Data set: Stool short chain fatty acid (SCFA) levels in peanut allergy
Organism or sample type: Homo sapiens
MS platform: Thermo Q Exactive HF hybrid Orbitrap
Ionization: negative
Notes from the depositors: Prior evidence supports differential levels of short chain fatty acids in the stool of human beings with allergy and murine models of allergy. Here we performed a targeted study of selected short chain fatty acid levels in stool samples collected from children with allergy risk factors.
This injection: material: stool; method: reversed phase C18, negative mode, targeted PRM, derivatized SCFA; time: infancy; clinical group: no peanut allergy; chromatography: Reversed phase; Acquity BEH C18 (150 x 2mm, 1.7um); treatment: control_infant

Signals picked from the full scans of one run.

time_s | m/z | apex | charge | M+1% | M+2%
475 | 271.0416 | 7.2e3 | - | - | -
475 | 384.9951 | 6.1e3 | - | - | -
475 | 243.0095 | 5.2e3 | - | - | -
475 | 398.1478 | 2.3e4 | - | - | -
475 | 223.0917 | 9.7e3 | - | - | -
475 | 201.0152 | 8.3e3 | - | - | -
475 | 207.0249 | 7.2e3 | - | - | -
475 | 399.9208 | 6.5e3 | - | - | -
475 | 308.8906 | 1.1e4 | - | - | -
476 | 175.9929 | 1.6e4 | - | - | -
476 | 368.0743 | 1.4e4 | - | - | -
476 | 322.0687 | 1.4e4 | - | - | -
476 | 218.9883 | 1.1e4 | - | - | -
476 | 266.9482 | 9.7e3 | - | - | -
476 | 206.0070 | 8.5e3 | - | - | -
476 | 201.0543 | 7.3e3 | - | - | -
476 | 220.0728 | 2.5e4 | - | - | -
476 | 286.0839 | 2.4e4 | 1 | 23 | -
476 | 311.1694 | 1.0e4 | - | - | -
476 | 310.8877 | 9.5e3 | - | - | -
476 | 273.0009 | 6.3e3 | - | - | -
476 | 237.8977 | 5.1e3 | - | - | -
476 | 332.0896 | 1.1e4 | - | - | -
476 | 252.0128 | 7.6e3 | - | - | -
477 | 218.9886 | 1.1e4 | - | - | -
477 | 181.0114 | 5.6e3 | - | - | -
477 | 224.9958 | 1.1e4 | - | - | -
477 | 168.9805 | 6.1e3 | - | - | -
477 | 222.8993 | 5.9e3 | - | - | -
478 | 174.9966 | 8.2e3 | - | - | -
478 | 424.0102 | 6.4e3 | - | - | -
478 | 212.9109 | 6.2e3 | - | - | -
478 | 431.0169 | 9.0e3 | - | - | -
478 | 320.8915 | 8.8e3 | - | - | -
478 | 288.9371 | 5.7e3 | - | - | -
478 | 314.0557 | 1.4e4 | - | - | -
478 | 314.8515 | 5.3e3 | - | - | -
478 | 168.9234 | 5.1e3 | - | - | -
479 | 214.9949 | 1.3e4 | - | - | -
479 | 186.9985 | 8.2e3 | - | - | -
479 | 207.9842 | 7.5e3 | - | - | -
479 | 253.0699 | 6.8e3 | - | - | -
479 | 185.0027 | 6.3e3 | - | - | -
479 | 242.8749 | 6.2e3 | - | - | -
479 | 154.9899 | 6.0e3 | - | - | -
479 | 332.9227 | 5.9e3 | - | - | -
479 | 352.8728 | 5.7e3 | - | - | -
479 | 218.9823 | 5.2e3 | - | - | -
479 | 215.1289 | 1.9e4 | - | - | -
479 | 185.0064 | 6.4e3 | - | - | -
479 | 293.0065 | 5.0e3 | - | - | -
479 | 298.8879 | 6.7e3 | - | - | -
479 | 162.9982 | 6.6e3 | - | - | -
479 | 318.8755 | 5.6e3 | - | - | -
479 | 339.2006 | 1.4e4 | - | - | -
479 | 444.1284 | 9.0e3 | - | - | -
479 | 301.0486 | 7.0e3 | - | - | -
480 | 323.0794 | 1.0e4 | - | - | -
480 | 371.0156 | 7.4e3 | - | - | -
480 | 228.9907 | 6.5e3 | - | - | -
480 | 215.0136 | 5.7e3 | - | - | -
480 | 153.8679 | 9.1e3 | - | - | -
480 | 300.9922 | 8.4e3 | - | - | -
480 | 405.0013 | 5.5e3 | - | - | -
480 | 229.9374 | 5.3e3 | - | - | -
480 | 229.1323 | 2.3e4 | - | - | -
480 | 230.7665 | 2.1e4 | - | - | -
480 | 234.7617 | 1.9e4 | - | - | -
480 | 269.0423 | 1.1e4 | - | - | -
480 | 190.9934 | 1.0e4 | - | - | -
480 | 346.1052 | 9.3e3 | - | - | -
480 | 436.8781 | 7.6e3 | - | - | -
480 | 292.9872 | 6.9e3 | - | - | -
480 | 154.0139 | 6.5e3 | - | - | -
481 | 230.9862 | 1.4e4 | - | - | -
481 | 289.0322 | 1.4e4 | - | - | -
481 | 159.1020 | 1.3e4 | - | - | -
481 | 292.0113 | 8.4e3 | - | - | -
481 | 227.0109 | 5.0e3 | - | - | -
481 | 236.7588 | 9.6e3 | - | - | -
481 | 180.8127 | 9.3e3 | - | - | -
481 | 155.9308 | 9.0e3 | - | - | -
481 | 353.0250 | 7.4e3 | - | - | -
482 | 176.8168 | 2.4e4 | - | - | -
482 | 237.0356 | 1.8e4 | - | - | -
482 | 310.0019 | 1.1e4 | - | - | -
482 | 351.0092 | 2.0e4 | - | - | -
482 | 371.0336 | 1.7e4 | - | - | -
482 | 170.9870 | 1.6e4 | - | - | -
482 | 152.0458 | 1.2e4 | - | - | -
482 | 446.9069 | 1.6e4 | - | - | -
482 | 427.9891 | 1.2e4 | - | - | -
483 | 216.8538 | 2.2e4 | - | - | -
483 | 403.1133 | 2.2e4 | - | - | -
483 | 263.0061 | 1.8e4 | - | - | -
483 | 176.8837 | 1.8e4 | - | - | -
483 | 333.0352 | 1.8e4 | - | - | -
483 | 225.5725 | 2.2e4 | - | - | -
483 | 187.0183 | 2.1e4 | - | - | -
483 | 171.0069 | 1.9e4 | - | - | -
